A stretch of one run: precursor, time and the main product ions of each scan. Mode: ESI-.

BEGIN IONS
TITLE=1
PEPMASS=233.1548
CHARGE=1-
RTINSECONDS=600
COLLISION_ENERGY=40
233.155 100
214.914 13
78.959 6
83.050 3
231.205 2
104.035 2
END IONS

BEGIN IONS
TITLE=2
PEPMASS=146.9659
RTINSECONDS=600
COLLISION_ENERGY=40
85.029 100
141.440 98
50.089 94
54.194 93
63.371 92
57.098 89
END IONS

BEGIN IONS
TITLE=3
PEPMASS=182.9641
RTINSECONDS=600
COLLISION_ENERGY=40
90.924 100
153.007 36
96.960 29
123.009 24
112.961 15
137.012 11
173.005 11
51.995 11
END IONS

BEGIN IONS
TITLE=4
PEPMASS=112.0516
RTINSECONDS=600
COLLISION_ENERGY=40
112.052 100
105.966 13
72.786 12
61.178 12
56.564 11
END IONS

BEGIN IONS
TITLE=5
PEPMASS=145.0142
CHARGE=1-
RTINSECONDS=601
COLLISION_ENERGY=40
50.165 100
139.376 99
59.266 91
69.174 88
END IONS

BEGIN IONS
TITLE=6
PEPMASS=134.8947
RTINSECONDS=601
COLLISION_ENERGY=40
134.895 100
75.009 6
107.050 5
99.926 4
65.035 3
125.125 3
END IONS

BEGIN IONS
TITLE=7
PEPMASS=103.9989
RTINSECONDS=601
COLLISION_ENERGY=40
60.009 100
67.031 83
68.543 80
END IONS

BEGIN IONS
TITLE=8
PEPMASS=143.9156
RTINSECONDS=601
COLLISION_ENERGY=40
99.926 100
57.317 20
89.016 20
72.815 18
53.726 17
END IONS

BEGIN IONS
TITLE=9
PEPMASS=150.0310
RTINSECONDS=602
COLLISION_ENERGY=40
105.038 100
60.045 26
150.031 15
END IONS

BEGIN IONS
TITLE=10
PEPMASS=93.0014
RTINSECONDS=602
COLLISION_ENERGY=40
74.991 100
65.040 90
76.988 72
73.011 41
93.002 34
END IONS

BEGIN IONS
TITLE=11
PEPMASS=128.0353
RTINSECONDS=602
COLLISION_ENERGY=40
128.035 100
109.959 35
67.949 33
63.284 31
112.364 30
53.119 30
122.327 29
60.233 29
55.326 28
END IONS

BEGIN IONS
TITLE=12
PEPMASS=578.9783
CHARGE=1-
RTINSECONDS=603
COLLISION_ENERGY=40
226.818 100
361.999 81
264.926 81
304.264 76
232.954 59
481.004 49
122.887 46
359.978 44
257.124 43
356.297 40
END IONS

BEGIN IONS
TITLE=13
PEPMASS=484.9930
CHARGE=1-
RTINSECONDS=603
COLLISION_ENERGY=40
268.919 100
236.946 54
126.880 54
336.197 36
62.078 32
154.199 28
98.990 27
END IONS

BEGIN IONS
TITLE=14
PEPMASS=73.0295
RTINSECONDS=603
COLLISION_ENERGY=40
73.030 100
60.951 1
END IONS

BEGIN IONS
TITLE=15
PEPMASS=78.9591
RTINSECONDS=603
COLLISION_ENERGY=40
78.959 100
78.919 1
END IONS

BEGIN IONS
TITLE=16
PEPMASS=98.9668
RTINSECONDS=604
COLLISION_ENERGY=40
80.963 100
78.959 47
56.927 19
END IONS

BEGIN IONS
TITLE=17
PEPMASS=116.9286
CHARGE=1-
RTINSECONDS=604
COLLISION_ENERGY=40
100.926 100
END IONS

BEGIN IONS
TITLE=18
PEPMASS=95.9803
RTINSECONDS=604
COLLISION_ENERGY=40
77.970 100
95.980 30
78.959 10
END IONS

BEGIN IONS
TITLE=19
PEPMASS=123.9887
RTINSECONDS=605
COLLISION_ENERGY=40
94.030 100
109.017 89
96.046 84
100.120 76
END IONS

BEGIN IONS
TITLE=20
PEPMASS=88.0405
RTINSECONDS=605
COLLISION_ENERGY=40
88.040 100
88.049 27
END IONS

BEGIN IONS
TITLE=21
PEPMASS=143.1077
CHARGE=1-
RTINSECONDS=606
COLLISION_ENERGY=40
99.926 100
141.425 48
61.220 39
61.956 38
59.786 35
END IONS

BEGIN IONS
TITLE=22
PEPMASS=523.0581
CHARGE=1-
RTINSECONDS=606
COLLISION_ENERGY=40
150.917 100
304.263 98
133.146 90
257.314 81
END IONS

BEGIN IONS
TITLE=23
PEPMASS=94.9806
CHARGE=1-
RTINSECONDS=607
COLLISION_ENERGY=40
78.959 100
END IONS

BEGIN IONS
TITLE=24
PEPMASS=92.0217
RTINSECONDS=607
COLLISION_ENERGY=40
75.990 100
74.991 24
92.021 10
END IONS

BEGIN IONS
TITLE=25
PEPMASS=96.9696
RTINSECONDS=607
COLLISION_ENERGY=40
78.959 100
96.970 15
END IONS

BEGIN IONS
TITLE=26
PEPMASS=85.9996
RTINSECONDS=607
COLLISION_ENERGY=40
86.000 100
66.154 7
76.849 7
59.806 6
END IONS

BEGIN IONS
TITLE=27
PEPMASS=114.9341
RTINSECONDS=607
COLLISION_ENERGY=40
114.934 100
97.931 26
71.014 15
END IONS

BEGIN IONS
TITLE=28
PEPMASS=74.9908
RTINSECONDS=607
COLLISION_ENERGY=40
74.990 100
59.967 94
73.029 4
END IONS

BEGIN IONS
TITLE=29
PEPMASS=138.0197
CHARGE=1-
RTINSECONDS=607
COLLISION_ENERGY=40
109.025 100
117.486 33
85.323 30
61.349 30
65.658 30
71.055 29
END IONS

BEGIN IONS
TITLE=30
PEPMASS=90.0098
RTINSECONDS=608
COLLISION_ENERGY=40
90.010 100
51.305 2
55.248 2
76.542 1
60.055 1
END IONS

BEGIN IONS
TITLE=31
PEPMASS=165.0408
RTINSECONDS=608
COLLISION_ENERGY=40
149.010 100
165.041 23
121.030 22
74.991 9
91.022 6
END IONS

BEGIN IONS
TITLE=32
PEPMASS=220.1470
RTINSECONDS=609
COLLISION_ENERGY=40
220.147 100
205.124 26
148.053 8
78.959 2
55.037 1
205.146 1
55.047 1
END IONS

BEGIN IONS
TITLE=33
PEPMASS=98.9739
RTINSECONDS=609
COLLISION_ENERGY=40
80.963 100
78.959 36
98.974 17
END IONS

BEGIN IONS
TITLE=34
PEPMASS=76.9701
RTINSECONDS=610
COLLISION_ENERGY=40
76.970 100
59.967 3
61.964 1
59.985 1
60.090 1
END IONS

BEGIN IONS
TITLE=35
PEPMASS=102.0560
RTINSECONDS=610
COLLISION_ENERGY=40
102.056 100
73.029 76
79.114 60
72.004 53
END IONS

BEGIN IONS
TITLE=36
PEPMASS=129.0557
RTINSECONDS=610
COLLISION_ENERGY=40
75.781 100
72.827 93
53.877 92
67.478 90
END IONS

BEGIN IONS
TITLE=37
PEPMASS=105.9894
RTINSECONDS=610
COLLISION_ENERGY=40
59.996 100
78.959 23
105.989 9
END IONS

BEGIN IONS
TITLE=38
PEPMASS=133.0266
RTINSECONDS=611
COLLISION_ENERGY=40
115.004 100
71.014 54
104.868 8
126.169 8
END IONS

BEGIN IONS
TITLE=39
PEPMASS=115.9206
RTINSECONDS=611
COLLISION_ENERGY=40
115.921 100
99.926 32
72.934 5
END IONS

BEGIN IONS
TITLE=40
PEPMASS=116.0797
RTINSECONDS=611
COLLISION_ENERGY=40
99.926 100
116.080 10
72.017 6
99.126 5
83.017 5
51.076 5
END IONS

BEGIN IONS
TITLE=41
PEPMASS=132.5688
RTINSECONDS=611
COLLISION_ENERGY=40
115.004 100
71.014 63
72.993 16
END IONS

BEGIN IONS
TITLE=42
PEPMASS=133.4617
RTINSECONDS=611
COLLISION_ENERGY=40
115.004 100
71.014 47
72.868 30
70.646 28
75.160 25
END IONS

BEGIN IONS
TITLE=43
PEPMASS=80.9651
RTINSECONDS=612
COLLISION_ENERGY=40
78.959 100
80.965 86
62.964 6
END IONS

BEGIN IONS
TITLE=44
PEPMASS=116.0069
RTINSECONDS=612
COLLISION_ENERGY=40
99.926 100
63.947 7
END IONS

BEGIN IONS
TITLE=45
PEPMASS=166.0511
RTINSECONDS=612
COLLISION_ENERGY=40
166.054 100
79.957 56
136.053 4
80.965 3
150.009 3
END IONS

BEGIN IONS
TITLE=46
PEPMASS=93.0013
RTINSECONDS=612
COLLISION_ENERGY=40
74.991 100
65.039 87
76.988 64
73.011 46
93.001 30
END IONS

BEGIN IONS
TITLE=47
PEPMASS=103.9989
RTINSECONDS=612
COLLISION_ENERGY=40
60.009 100
56.660 73
87.339 69
52.040 68
56.620 54
END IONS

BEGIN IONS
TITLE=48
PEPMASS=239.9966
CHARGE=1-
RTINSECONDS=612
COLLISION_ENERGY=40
78.959 100
120.012 61
224.029 57
128.035 47
229.993 38
74.007 35
115.911 30
END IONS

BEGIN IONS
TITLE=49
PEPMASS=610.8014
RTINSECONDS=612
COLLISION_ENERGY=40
304.267 100
226.154 80
576.311 60
338.169 56
139.175 55
226.186 51
235.970 50
END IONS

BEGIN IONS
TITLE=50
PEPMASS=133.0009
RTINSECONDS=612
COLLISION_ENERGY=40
115.004 100
71.014 80
72.993 18
89.024 12
END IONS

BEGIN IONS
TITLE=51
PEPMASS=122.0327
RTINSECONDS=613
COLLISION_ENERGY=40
94.030 100
59.741 40
108.834 36
END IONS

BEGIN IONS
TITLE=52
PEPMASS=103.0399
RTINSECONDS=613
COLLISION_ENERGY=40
69.624 100
77.155 94
END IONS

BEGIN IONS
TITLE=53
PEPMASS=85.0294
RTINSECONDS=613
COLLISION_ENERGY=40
85.029 100
81.360 28
56.671 28
79.958 26
74.645 24
78.291 24
51.643 23
END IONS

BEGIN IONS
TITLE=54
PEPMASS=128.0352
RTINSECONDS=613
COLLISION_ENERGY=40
128.035 100
119.154 37
123.111 33
68.059 29
END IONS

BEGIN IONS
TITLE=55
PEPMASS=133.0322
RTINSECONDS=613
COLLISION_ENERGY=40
115.004 100
71.014 66
72.993 22
END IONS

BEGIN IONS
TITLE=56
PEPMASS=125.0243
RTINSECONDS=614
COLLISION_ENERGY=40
66.945 100
112.955 80
105.385 78
86.503 72
82.017 71
50.406 69
105.393 66
END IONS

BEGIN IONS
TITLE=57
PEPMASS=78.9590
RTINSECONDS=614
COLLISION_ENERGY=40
78.959 100
END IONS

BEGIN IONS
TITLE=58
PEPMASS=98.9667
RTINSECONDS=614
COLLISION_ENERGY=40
80.963 100
78.959 30
57.034 9
END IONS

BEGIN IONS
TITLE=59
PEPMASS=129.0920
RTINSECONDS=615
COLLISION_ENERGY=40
129.092 100
68.058 11
END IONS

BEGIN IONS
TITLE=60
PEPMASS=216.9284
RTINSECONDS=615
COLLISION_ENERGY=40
96.970 100
78.959 66
199.851 13
198.920 12
116.929 10
END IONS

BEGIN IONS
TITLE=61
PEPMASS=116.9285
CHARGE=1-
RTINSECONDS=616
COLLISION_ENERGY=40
100.926 100
102.328 7
109.570 6
79.802 6
88.192 6
62.881 5
END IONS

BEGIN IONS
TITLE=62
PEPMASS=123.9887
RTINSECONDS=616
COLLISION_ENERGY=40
94.030 100
96.046 72
67.053 64
END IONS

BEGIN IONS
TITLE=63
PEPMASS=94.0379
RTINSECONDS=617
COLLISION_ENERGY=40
94.038 100
76.970 12
66.035 8
66.043 3
80.886 2
END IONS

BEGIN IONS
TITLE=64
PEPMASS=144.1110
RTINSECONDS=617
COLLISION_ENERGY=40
144.111 100
99.925 73
109.924 52
79.032 48
END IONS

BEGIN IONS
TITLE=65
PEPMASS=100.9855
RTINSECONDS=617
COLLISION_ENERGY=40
87.052 100
76.098 96
END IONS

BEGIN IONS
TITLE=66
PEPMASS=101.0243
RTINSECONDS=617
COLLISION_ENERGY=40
73.030 100
END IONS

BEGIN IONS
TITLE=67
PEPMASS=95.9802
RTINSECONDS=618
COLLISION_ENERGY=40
77.970 100
95.980 30
78.959 14
END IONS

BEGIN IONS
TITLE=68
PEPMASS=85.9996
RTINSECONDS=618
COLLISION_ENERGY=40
86.000 100
80.392 7
END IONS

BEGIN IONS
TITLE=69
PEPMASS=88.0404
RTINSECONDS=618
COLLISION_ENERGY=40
88.040 100
88.049 33
END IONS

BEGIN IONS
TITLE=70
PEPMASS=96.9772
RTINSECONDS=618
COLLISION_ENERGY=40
78.959 100
END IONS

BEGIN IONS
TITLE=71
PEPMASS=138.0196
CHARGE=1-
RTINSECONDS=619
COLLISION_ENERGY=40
109.025 100
106.952 50
61.006 43
57.016 41
END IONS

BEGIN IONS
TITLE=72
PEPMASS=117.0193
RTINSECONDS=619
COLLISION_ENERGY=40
99.926 100
END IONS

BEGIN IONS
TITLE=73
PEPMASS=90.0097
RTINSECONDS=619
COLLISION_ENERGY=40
90.010 100
59.827 1
END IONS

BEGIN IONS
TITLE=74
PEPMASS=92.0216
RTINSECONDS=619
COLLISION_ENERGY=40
75.990 100
74.991 22
75.994 13
92.021 10
60.967 6
59.967 6
END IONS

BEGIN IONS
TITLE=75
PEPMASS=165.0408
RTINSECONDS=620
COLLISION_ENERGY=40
149.010 100
121.029 26
165.041 23
74.991 10
91.022 4
93.001 4
END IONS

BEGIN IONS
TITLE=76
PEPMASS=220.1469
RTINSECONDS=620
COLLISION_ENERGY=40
220.147 100
205.124 30
148.053 7
78.959 2
205.146 1
END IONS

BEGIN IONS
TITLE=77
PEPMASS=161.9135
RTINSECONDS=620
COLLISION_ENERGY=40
115.921 100
161.914 15
END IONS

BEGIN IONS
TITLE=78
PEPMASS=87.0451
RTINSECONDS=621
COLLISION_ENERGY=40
87.045 100
78.959 25
76.222 2
END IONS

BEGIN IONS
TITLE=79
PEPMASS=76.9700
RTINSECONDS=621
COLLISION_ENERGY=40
76.970 100
59.967 3
59.985 1
61.964 1
70.086 1
60.962 1
END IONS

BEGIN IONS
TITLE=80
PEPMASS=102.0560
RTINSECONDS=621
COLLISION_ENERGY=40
102.056 100
61.455 57
END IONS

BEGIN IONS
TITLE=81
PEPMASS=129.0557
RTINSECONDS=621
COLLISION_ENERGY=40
73.519 100
50.972 81
50.854 79
END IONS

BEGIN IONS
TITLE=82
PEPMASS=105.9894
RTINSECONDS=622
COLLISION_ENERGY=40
59.996 100
78.959 18
105.989 11
END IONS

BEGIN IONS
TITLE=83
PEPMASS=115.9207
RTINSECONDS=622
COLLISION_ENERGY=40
115.921 100
99.926 51
79.919 7
END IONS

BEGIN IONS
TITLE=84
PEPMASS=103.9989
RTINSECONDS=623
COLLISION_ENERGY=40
60.009 100
53.826 70
54.158 70
65.435 64
END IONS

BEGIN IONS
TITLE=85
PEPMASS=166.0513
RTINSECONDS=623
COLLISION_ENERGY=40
166.054 100
79.957 59
136.053 4
150.009 3
80.965 3
END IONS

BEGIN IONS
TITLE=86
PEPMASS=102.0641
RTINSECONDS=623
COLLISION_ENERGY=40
102.064 100
73.030 40
65.899 34
59.961 32
END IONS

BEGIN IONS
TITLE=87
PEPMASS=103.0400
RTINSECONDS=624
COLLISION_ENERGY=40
62.484 100
50.092 95
83.949 91
END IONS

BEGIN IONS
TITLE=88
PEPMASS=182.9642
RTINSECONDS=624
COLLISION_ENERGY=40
90.924 100
164.986 64
80.965 61
79.957 56
123.008 50
153.007 47
78.959 34
120.996 32
109.017 25
95.014 24
END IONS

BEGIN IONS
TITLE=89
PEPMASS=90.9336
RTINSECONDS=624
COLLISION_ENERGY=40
74.991 100
90.934 8
59.967 6
END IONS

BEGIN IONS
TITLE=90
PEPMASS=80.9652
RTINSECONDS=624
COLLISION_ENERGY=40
80.965 100
78.959 97
END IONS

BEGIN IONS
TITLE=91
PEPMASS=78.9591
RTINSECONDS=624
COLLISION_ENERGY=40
78.959 100
78.919 1
END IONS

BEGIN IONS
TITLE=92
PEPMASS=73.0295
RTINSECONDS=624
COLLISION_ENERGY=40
73.030 100
63.988 1
END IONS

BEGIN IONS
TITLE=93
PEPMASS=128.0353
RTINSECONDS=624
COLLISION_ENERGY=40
128.035 100
107.574 36
65.368 33
97.724 33
121.120 31
74.865 30
86.498 29
END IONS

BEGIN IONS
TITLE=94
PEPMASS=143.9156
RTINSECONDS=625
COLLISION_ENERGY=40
99.926 100
74.418 26
73.032 24
END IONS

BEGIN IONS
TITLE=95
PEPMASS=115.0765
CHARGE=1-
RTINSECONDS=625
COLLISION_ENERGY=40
99.926 100
55.550 6
81.759 5
77.006 5
END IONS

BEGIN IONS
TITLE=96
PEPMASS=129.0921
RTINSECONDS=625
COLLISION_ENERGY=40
129.092 100
98.943 10
56.796 9
51.353 9
END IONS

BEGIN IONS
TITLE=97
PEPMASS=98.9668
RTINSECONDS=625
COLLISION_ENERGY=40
80.963 100
78.959 56
57.034 16
END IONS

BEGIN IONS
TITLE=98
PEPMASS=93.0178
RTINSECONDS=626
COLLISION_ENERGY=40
65.040 100
74.991 95
76.988 73
73.012 39
END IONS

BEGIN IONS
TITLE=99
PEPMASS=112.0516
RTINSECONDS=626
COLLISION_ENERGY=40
112.052 100
55.300 23
95.362 21
96.913 20
53.886 19
58.233 18
END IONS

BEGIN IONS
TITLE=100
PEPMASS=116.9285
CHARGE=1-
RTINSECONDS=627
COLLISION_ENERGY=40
100.926 100
END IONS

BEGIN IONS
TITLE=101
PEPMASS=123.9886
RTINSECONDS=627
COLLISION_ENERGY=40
79.957 100
101.096 94
109.017 91
118.040 86
88.082 82
END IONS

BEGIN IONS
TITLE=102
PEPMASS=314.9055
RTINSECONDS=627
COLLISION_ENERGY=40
278.866 100
78.959 80
296.875 79
96.970 72
216.931 33
198.919 33
234.923 9
216.908 7
260.861 5
116.928 5
END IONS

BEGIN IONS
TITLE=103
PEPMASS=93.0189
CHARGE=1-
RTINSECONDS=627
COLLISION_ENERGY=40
65.040 100
74.991 82
76.988 54
73.011 23
END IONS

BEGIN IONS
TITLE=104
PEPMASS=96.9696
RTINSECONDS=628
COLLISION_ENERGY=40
78.959 100
96.970 13
END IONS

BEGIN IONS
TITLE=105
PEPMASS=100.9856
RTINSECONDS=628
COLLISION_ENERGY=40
52.407 100
80.599 99
51.755 95
56.806 94
END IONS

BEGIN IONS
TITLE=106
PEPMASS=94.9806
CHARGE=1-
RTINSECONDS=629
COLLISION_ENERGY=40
77.970 100
78.959 10
END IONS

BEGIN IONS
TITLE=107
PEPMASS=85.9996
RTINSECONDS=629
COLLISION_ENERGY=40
86.000 100
58.388 7
69.894 6
56.349 6
END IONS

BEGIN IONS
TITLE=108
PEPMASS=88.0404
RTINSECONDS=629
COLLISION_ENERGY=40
88.040 100
77.461 16
67.349 15
58.681 14
56.871 13
END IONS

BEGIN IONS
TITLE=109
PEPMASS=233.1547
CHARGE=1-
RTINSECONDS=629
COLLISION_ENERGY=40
233.155 100
78.959 15
96.970 11
115.920 9
116.928 5
214.914 5
100.933 5
214.882 3
91.889 2
END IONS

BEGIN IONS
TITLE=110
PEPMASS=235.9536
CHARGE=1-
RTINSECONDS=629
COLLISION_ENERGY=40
61.988 100
221.150 85
78.959 18
206.127 8
END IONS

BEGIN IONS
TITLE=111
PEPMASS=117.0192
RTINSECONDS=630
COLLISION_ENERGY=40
99.926 100
END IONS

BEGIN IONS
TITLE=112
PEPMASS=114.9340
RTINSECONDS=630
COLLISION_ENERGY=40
114.934 100
97.931 28
71.050 5
103.100 5
END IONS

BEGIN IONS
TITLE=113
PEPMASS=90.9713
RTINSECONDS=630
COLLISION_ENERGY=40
74.991 100
59.967 7
END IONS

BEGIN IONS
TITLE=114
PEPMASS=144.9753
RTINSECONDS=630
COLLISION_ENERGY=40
66.796 100
75.616 86
93.178 82
73.647 81
57.978 80
65.993 76
END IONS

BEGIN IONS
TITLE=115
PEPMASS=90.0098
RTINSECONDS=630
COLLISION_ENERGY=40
90.010 100
END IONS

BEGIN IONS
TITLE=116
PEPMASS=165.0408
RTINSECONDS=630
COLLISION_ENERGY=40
149.009 100
165.041 20
121.029 18
74.991 7
91.022 5
END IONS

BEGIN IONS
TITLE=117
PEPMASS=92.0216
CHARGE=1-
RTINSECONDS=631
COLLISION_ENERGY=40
75.990 100
74.991 24
75.994 16
92.022 7
60.967 6
85.898 6
60.029 5
END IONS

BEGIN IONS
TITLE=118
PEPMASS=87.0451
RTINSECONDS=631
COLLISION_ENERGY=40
87.045 100
78.959 26
50.343 4
END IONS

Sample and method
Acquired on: Thermo Q Exactive HF-X Orbitrap
Run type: pooled QC
Method: negative ion data-dependent MS/MS
This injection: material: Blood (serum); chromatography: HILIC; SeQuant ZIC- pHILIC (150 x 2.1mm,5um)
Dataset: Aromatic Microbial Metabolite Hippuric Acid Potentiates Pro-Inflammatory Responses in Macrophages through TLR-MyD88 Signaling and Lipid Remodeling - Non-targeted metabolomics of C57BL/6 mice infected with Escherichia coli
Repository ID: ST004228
